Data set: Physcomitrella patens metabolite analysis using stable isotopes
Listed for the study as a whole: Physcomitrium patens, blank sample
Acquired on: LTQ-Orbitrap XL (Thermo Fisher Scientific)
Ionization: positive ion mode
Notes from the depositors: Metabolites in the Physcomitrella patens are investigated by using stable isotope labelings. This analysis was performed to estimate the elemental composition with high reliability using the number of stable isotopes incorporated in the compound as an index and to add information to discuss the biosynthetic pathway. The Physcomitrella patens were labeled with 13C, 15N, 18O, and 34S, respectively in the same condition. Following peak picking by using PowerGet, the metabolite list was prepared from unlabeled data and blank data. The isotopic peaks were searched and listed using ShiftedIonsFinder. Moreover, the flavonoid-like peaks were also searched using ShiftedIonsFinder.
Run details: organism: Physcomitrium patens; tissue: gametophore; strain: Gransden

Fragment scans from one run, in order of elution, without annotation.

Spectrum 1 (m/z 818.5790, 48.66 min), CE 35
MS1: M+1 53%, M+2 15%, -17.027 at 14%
strong (>30%): 335.284 639.379
medium (5-30%): 361.247 621.471 783.281
weak (<5%): 337.312 359.232 497.355 529.432 547.434

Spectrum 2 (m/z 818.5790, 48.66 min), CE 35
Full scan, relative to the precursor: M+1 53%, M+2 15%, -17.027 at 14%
strong (>30%): 335.251 336.403 521.114 639.722 640.537 798.506 801.217
medium (5-30%): 261.261 329.254 547.586 562.295 622.454 664.339 677.511 678.411 688.527 691.379 728.442 770.275 773.341 783.745 802.145

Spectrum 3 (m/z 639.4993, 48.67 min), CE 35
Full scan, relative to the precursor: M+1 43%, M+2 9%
strong (>30%): 547.526 621.438
medium (5-30%): 285.192 287.323 335.303 337.234 463.331 523.247 527.344 529.521 541.460 555.391 565.386 603.392
weak (<5%): 269.266 283.324 359.142 449.393 461.424 473.422 487.484 513.353

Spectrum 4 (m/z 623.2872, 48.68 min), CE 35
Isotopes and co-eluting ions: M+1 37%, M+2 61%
strong (>30%): 605.247
medium (5-30%): 545.262
weak (<5%): 563.384 573.375 591.464

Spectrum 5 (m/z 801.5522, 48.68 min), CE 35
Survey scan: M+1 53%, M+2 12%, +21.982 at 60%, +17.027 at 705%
strong (>30%): 639.502 660.562 758.600 783.352
medium (5-30%): 321.103 385.261 491.335 505.333 506.480 581.649 608.005 659.735 663.465 678.770 681.362 705.432 722.326 729.565 743.391 747.681 757.622 765.780

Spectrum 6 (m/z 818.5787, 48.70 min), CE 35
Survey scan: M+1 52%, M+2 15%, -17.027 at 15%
strong (>30%): 335.206 639.437
medium (5-30%): 361.234 547.466 621.404 783.302
weak (<5%): 243.262 337.289 497.290 529.398 765.444 801.216

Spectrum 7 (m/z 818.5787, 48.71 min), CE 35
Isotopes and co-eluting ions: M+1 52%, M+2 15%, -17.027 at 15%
strong (>30%): 409.298 514.339 567.292 640.475 784.223
medium (5-30%): 361.181 424.146 520.435 547.613 556.607 561.386 563.326 572.889 573.529 591.455 639.655 671.617 677.710 719.497 733.650 799.641 801.587

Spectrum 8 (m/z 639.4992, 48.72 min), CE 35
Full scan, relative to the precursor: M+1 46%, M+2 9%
strong (>30%): 547.556 621.385
medium (5-30%): 285.220 287.220 335.176 337.349 359.345 361.216 527.356 529.525 541.451 555.383 565.531 603.528
weak (<5%): 267.219 409.294 449.426 463.348 487.429 511.409 513.337 611.546

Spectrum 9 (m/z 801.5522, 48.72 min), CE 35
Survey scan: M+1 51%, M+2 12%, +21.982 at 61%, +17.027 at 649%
strong (>30%): 639.487 660.655 765.646 782.840 783.641
medium (5-30%): 260.726 395.356 411.281 443.072 469.436 555.479 565.261 632.697 659.641 663.703 678.637 693.561 723.241 747.460 755.597 757.740 758.522

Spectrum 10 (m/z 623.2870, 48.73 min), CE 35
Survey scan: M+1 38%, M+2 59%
strong (>30%): 605.247
medium (5-30%): 545.315
weak (<5%): 573.301 591.316

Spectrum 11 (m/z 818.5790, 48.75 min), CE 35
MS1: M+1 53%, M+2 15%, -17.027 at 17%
strong (>30%): 335.316 639.484
medium (5-30%): 361.254 621.459 783.223
weak (<5%): 269.335 287.249 337.367 497.244 527.344 529.447 547.529 801.001

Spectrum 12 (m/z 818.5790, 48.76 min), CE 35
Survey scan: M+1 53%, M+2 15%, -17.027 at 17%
strong (>30%): 335.401 553.370 639.389 640.356 801.563
medium (5-30%): 384.246 411.359 497.352 511.412 513.229 521.384 522.520 533.186 537.044 622.471 632.872 681.440 731.658 759.679 781.546 784.659 800.798

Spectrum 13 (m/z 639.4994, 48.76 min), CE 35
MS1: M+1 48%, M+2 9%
strong (>30%): 547.510 621.444
medium (5-30%): 285.358 287.196 335.397 337.322 359.369 361.380 363.268 389.273 435.465 463.398 501.376 513.460 527.471 529.620 541.430 555.302 565.541
weak (<5%): 351.307 431.366 603.438

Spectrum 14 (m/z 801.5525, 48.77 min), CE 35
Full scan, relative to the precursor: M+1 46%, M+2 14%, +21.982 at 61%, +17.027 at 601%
strong (>30%): 639.451 660.661 757.982 783.306
medium (5-30%): 287.229 333.068 351.949 390.707 417.350 523.313 527.267 533.359 659.721 678.762 687.432 693.517 703.970 705.742 716.656 747.072 758.741 765.515

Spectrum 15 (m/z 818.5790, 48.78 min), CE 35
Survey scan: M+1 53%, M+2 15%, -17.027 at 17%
strong (>30%): 477.275 641.353 679.445 801.706
medium (5-30%): 442.094 453.285 514.156 538.469 550.557 582.208 598.546 608.566 618.703 622.958 639.614 640.485 701.363 735.113 749.409 753.576 785.596 802.851

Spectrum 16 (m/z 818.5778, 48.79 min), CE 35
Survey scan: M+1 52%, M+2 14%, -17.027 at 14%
strong (>30%): 335.322 639.366
medium (5-30%): 361.257 547.495 621.420 783.265
weak (<5%): 243.308 285.280 287.275 337.288 359.214 497.329 765.427 801.204

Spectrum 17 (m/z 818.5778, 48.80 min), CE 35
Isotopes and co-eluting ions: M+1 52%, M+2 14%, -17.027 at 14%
strong (>30%): 336.321 640.583 783.312
medium (5-30%): 281.155 335.389 449.821 475.024 495.435 516.216 521.499 523.057 529.060 584.377 600.938 623.619 639.509 704.450 719.708 759.671 773.810 787.156 800.800

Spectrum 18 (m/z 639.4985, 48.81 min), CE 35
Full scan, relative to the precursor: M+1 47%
strong (>30%): 547.506 621.439
medium (5-30%): 285.223 287.278 335.209 513.452 527.331 529.362 541.497 555.211 565.555 603.440
weak (<5%): 269.256 359.223 361.240 389.375 421.268 449.315 457.387 487.282 501.329 515.401

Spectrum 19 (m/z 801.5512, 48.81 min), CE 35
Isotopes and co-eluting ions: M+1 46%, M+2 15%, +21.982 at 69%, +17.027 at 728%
strong (>30%): 639.562 643.577 660.522 678.592 758.368 783.229
medium (5-30%): 255.049 327.206 377.093 379.020 491.452 523.480 525.563 553.561 576.505 607.639 631.562 659.330 689.817 697.172 713.064 765.682

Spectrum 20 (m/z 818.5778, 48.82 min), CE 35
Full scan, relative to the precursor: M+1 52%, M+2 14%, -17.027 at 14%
strong (>30%): 263.130 418.248 441.254 473.468 536.704 551.449 640.402 641.690 649.644 665.910 678.337 688.942 715.127 717.647 737.481 758.591 771.553 774.370 775.433 802.023 802.712 804.654

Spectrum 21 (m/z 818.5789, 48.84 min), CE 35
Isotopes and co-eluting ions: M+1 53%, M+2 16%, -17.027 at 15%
strong (>30%): 335.254 639.425
medium (5-30%): 361.277 547.591 621.456 783.186
weak (<5%): 337.289 497.288 529.565 801.130

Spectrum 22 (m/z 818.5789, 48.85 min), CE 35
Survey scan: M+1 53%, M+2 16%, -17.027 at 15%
strong (>30%): 640.262
medium (5-30%): 336.131 406.401 455.440 475.227 525.419 539.524 548.352 551.473 558.943 563.314 564.635 619.370 621.501 622.332 629.791 643.346 695.370 743.664 759.745 770.607 801.519

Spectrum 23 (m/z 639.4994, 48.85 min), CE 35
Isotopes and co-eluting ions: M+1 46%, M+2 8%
strong (>30%): 547.415 621.464
medium (5-30%): 267.294 285.239 287.347 335.306 337.215 359.403 361.385 501.300 529.372 541.390 555.495 565.457
weak (<5%): 363.307 379.371 381.457 389.226 475.389 487.379 527.419 603.519

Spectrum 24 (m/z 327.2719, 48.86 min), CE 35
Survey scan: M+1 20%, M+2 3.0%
strong (>30%): 309.228
medium (5-30%): 213.191 227.119 249.278
weak (<5%): 129.104 143.067 157.136 169.055 199.151 291.190

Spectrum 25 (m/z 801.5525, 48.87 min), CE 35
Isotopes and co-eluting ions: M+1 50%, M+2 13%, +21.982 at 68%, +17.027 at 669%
strong (>30%): 523.420 639.328 660.607 758.329 783.382
medium (5-30%): 233.174 287.162 323.078 325.271 413.306 487.473 491.444 497.175 643.410 659.766 677.680 678.741 681.652 697.767 747.632 758.960 765.225

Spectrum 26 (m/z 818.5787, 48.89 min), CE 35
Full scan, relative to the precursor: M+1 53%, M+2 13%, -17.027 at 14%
strong (>30%): 335.269 639.428
medium (5-30%): 361.338 621.438 783.431
weak (<5%): 243.215 287.204 337.290 497.364 529.344 547.395 782.812

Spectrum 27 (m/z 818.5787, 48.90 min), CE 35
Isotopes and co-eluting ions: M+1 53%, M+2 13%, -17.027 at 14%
strong (>30%): 312.388 335.206 336.359 432.332 485.439 538.412 543.402 640.518 784.263 801.525
medium (5-30%): 389.123 392.690 414.434 418.866 513.835 559.807 688.510 701.402 759.328 773.120 799.294 802.497

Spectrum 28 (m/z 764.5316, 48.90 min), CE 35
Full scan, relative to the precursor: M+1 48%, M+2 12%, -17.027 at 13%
strong (>30%): 585.455
medium (5-30%): 305.345 507.487 567.384 746.063
weak (<5%): 307.131 315.040 373.199 477.471 509.287 515.394 549.401 637.543 711.687 732.245 747.023

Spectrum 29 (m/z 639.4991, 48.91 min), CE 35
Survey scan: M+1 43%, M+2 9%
strong (>30%): 547.433 621.426
medium (5-30%): 285.264 287.163 335.336 361.293 363.192 389.265 435.336 527.316 529.417 541.478 555.654 565.400 579.330 607.386
weak (<5%): 269.227 395.298 421.278 445.286 463.386 487.426

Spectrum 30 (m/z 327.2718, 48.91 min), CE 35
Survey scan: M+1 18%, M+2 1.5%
strong (>30%): 309.144
medium (5-30%): 213.162 227.147 249.146
weak (<5%): 129.096 143.130 185.096 199.063 281.178 291.188

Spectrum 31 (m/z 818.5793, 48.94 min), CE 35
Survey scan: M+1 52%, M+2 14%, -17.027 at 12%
strong (>30%): 335.225 639.466
medium (5-30%): 361.270 547.420 621.430 638.852 783.423
weak (<5%): 243.207 269.328 287.323 337.319 497.250 529.397 555.486 799.253 801.499

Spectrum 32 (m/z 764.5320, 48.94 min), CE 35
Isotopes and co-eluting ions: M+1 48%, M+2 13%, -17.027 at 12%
strong (>30%): 585.550
medium (5-30%): 567.474 584.917 729.369 746.404
weak (<5%): 309.161 335.229 413.753 421.499 461.324 475.503 491.652 493.246 501.388 635.569 651.597 745.242 747.408

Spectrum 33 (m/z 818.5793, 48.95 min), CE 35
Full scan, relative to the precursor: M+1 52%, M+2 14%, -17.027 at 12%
strong (>30%): 640.535 784.203
medium (5-30%): 392.390 519.159 543.394 551.517 563.525 573.458 627.434 638.526 639.760 643.489 657.396 683.562 687.333 703.377 717.278 719.689 721.801 738.666 783.196 800.372

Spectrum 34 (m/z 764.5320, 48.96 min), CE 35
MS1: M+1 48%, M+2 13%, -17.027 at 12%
strong (>30%): 586.472
medium (5-30%): 475.288 495.242 503.276 567.206 568.398 585.383 653.506 698.343 705.334 711.799 719.381 729.835 747.588
weak (<5%): 307.362 334.348 335.302 490.392 513.071 537.441 635.628 667.814

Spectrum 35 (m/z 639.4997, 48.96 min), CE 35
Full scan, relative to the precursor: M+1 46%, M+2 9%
strong (>30%): 547.575 621.442
medium (5-30%): 285.320 287.204 335.253 337.196 363.176 389.338 501.439 527.446 529.463 541.546 555.424 565.368 603.499 607.345 608.336 611.440
weak (<5%): 269.265 361.213 461.473 463.372

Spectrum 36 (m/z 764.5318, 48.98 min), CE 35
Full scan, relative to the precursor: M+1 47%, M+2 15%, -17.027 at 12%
strong (>30%): 585.427
medium (5-30%): 567.518
weak (<5%): 307.326 335.236 475.344 493.558 729.298 747.163

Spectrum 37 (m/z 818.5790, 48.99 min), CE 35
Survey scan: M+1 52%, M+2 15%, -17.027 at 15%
strong (>30%): 639.420
medium (5-30%): 287.301 309.097 335.276 359.075 393.154 421.720 561.440 620.776 657.485 782.919 783.622 799.402 800.964
weak (<5%): 447.313 493.930 646.391 676.201 704.504 715.667 739.665 797.860

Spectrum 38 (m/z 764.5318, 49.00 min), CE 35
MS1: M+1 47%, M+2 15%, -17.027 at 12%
strong (>30%): 585.687 586.467
medium (5-30%): 231.986 335.386 409.224 419.310 502.112 571.622 651.380 653.761 684.147 692.126 705.477 719.192 729.874 730.599 736.813 746.638 747.592
weak (<5%): 281.261 476.369 623.949

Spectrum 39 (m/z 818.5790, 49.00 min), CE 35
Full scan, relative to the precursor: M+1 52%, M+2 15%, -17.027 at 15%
strong (>30%): 365.376 433.263 438.158 513.155 563.458 583.734 622.570 640.156 784.178 801.706
medium (5-30%): 335.412 404.228 471.381 541.330 555.396 599.432 640.899 654.504 663.383 667.085 709.453 736.677

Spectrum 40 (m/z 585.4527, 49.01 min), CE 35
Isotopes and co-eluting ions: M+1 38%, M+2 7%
strong (>30%): 493.396 567.426
medium (5-30%): 309.301 337.395 395.420 473.441 475.407 487.402 489.409 501.369 511.336 515.477 529.425 549.470
weak (<5%): 241.262 307.227 323.275 333.194 335.331 355.308 447.370 461.408

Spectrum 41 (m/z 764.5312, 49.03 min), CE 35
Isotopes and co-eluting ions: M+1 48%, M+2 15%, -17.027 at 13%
strong (>30%): 585.392
medium (5-30%): 567.491 729.216
weak (<5%): 307.282 335.244 475.522 493.468

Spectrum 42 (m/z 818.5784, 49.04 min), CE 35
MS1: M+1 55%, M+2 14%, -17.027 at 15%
strong (>30%): 335.275 639.381
medium (5-30%): 316.292 355.358 361.378 369.442 421.436 437.186 487.285 508.221 535.394 550.323 562.520 621.490 631.553 649.891 676.247 677.199 769.479 783.275 799.647 800.715

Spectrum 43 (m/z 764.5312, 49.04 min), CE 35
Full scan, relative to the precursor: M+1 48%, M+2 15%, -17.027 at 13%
strong (>30%): 586.453
medium (5-30%): 335.367 336.373 461.086 487.951 567.942 568.548 585.341 591.591 623.399 647.533 653.599 707.082 730.253 747.227 748.053
weak (<5%): 286.865 403.448 471.054 473.284 583.577 701.154

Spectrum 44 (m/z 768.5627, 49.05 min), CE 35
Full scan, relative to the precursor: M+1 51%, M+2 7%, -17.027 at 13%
strong (>30%): 491.246 519.420 589.497
medium (5-30%): 571.518 750.466
weak (<5%): 337.349 587.412 605.161 701.704 715.158 732.182 732.948 733.565 749.581

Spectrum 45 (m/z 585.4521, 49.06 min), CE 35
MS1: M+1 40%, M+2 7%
strong (>30%): 493.390 567.391
medium (5-30%): 335.285 461.393 473.400 475.361 487.399 501.510 511.517 515.430 529.437 549.386
weak (<5%): 231.255 241.185 309.227 323.347 333.294 355.372 387.419 447.376 457.415 489.412

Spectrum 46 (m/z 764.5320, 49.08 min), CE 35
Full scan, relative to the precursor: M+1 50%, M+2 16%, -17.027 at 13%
strong (>30%): 585.414
medium (5-30%): 335.304 567.441 729.184
weak (<5%): 307.323 475.421

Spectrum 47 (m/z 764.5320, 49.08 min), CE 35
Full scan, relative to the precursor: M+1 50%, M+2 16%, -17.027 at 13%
strong (>30%): 567.458 586.516 747.590
medium (5-30%): 317.320 335.342 359.288 382.327 395.128 411.481 444.299 453.234 477.148 531.536 547.706 550.572 585.234 640.659 680.363 681.030 703.530 729.612 730.339

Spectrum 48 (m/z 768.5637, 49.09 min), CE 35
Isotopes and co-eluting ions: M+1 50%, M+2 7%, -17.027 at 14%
strong (>30%): 491.367 519.460 589.378
medium (5-30%): 337.250 571.163 571.801 733.314 750.521
weak (<5%): 515.487 586.254 607.462 715.268 749.305

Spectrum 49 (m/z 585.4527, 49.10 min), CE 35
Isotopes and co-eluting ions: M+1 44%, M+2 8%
strong (>30%): 493.487 567.388
medium (5-30%): 335.182 337.281 461.340 473.315 475.426 487.400 501.478 511.419 515.394 529.375
weak (<5%): 309.371 333.296 395.355 403.400 415.232 433.242 447.345 489.329 492.886 549.434

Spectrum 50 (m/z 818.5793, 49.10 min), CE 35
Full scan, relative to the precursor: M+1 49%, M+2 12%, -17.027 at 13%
strong (>30%): 639.545
medium (5-30%): 243.170 245.164 287.308 333.370 335.276 361.414 459.437 483.197 501.361 531.477 547.634 602.608 629.636 649.700 727.076 741.464 751.205 783.065 790.272 800.507 801.499

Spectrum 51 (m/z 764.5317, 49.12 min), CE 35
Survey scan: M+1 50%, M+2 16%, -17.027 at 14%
strong (>30%): 585.390
medium (5-30%): 567.448 729.207
weak (<5%): 307.236 335.267 493.438

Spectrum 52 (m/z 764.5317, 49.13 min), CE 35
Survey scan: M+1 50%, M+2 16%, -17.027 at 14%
strong (>30%): 585.367 586.507
medium (5-30%): 351.247 406.260 461.445 476.652 498.397 542.439 568.572 653.682 658.416 729.665 730.492 746.516 747.418 748.091
weak (<5%): 237.297 437.187 464.482 485.962 549.294 661.506

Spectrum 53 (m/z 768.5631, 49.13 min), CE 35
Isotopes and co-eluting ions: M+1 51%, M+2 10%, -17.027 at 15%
strong (>30%): 491.275 519.347 589.401
medium (5-30%): 337.316 571.440 733.331 750.819
weak (<5%): 309.182 434.946 536.651 715.634 749.577

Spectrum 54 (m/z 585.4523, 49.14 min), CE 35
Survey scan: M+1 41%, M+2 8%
strong (>30%): 493.385 567.412
medium (5-30%): 309.286 335.293 461.376 475.461 487.471 489.433 501.396 511.378 515.361 529.432 549.445
weak (<5%): 313.345 337.384 355.370 381.407 395.452 447.325 449.333 473.472 539.297

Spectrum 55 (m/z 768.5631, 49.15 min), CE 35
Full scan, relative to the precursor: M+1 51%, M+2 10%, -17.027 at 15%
strong (>30%): 491.302 519.299
medium (5-30%): 492.381 590.558
weak (<5%): 520.369

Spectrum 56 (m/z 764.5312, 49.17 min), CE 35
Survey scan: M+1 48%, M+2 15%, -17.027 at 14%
strong (>30%): 585.368
medium (5-30%): 567.411
weak (<5%): 307.343 335.203 493.531 729.355

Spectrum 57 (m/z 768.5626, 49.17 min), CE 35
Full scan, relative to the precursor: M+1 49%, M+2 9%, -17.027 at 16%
strong (>30%): 491.349 519.388 571.380 589.540
medium (5-30%): 337.247 733.351 750.606
weak (<5%): 243.110 309.359 465.464 588.922 654.217 715.030 749.400

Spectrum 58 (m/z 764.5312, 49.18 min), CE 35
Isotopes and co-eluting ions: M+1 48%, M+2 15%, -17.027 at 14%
strong (>30%): 586.518
medium (5-30%): 305.183 331.349 333.200 336.304 445.474 461.385 485.324 518.534 568.365 585.406 617.065 619.361 653.524 729.767 747.402 748.373
weak (<5%): 400.272 425.159 464.321 475.486 597.418

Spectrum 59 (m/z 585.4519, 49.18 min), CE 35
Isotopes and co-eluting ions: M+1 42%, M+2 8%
strong (>30%): 493.459 567.447
medium (5-30%): 309.297 335.336 461.431 473.347 475.398 487.471 501.503 511.426 515.405 529.366 549.570
weak (<5%): 213.185 307.240 333.358 337.246 355.359 381.379 395.232 447.449 531.493

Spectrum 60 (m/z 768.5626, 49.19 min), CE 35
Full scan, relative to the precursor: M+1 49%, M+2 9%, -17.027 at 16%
strong (>30%): 491.256 519.352
medium (5-30%): 492.288 590.607
weak (<5%): 520.467 572.623 589.366

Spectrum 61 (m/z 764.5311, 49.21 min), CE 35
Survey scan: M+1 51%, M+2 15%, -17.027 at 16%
strong (>30%): 585.398
medium (5-30%): 567.448
weak (<5%): 307.263 335.281 475.349 729.425

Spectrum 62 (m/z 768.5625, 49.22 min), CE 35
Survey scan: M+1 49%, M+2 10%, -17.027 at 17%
strong (>30%): 491.389 519.431 589.399
medium (5-30%): 337.255 571.375 733.053
weak (<5%): 481.252 499.372 697.458 701.760 719.455 749.532 750.304 765.053

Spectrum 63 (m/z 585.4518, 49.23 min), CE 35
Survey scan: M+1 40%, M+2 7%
strong (>30%): 493.416 567.431
medium (5-30%): 309.363 335.303 337.381 461.420 475.381 487.397 501.339 511.478 515.419 529.428 549.384
weak (<5%): 307.285 327.305 333.349 355.355 395.339 409.315 447.407 473.514 489.453
